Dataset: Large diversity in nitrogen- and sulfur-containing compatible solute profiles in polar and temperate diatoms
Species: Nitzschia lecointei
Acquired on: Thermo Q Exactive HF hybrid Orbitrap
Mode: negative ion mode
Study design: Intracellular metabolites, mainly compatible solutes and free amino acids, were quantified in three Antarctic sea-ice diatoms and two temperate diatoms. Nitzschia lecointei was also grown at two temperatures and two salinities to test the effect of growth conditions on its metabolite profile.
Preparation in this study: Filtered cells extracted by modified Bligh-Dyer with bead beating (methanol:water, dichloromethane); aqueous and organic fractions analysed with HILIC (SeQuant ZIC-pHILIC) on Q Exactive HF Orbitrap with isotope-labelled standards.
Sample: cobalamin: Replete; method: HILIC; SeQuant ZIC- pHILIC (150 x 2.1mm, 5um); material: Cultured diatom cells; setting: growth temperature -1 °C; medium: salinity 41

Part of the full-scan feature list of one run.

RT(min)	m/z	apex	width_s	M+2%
2.03	109.040	7.7e5	15	-
2.09	129.091	1.0e6	7	-
2.11	365.197	2.0e6	19	-
2.12	201.149	1.7e6	7	-
2.15	61.987	5.2e6	16	-
2.17	61.001	1.3e6	18	-
2.17	60.967	9.2e5	10	-
2.28	115.075	3.3e6	6	-
2.29	61.001	1.1e6	25	-
2.29	60.983	8.4e5	4	-
2.34	106.040	7.8e6	4	-
2.34	116.927	2.0e6	51	-
2.34	107.035	1.5e6	4	-
2.34	132.056	1.1e6	6	-
2.34	120.056	7.5e5	6	-
2.36	60.983	1.4e6	13	-
2.37	61.987	5.4e6	12	-
2.43	106.040	3.6e6	6	-
2.43	60.983	1.1e6	16	-
2.49	193.087	1.8e6	10	-
2.49	96.959	1.3e6	18	-
2.51	124.990	1.5e6	8	-
2.57	101.060	1.7e6	7	-
2.59	61.001	1.1e6	21	-
2.60	237.124	7.7e5	18	-
2.65	121.028	2.6e7	6	-
2.65	209.045	2.2e6	6	-
2.65	318.102	1.9e6	6	-
2.67	60.983	1.1e6	13	-
2.68	91.021	7.0e6	5	-
2.68	74.990	7.8e5	5	-
2.70	172.061	6.3e6	4	-
2.70	117.045	3.1e6	3	-
2.70	181.007	2.6e6	3	-
2.70	129.055	2.2e6	4	-
2.70	367.213	1.9e6	4	-
2.70	645.314	1.3e6	4	-
2.70	213.012	9.8e5	4	-
2.70	159.102	8.3e5	4	-
2.70	417.177	8.2e5	4	-
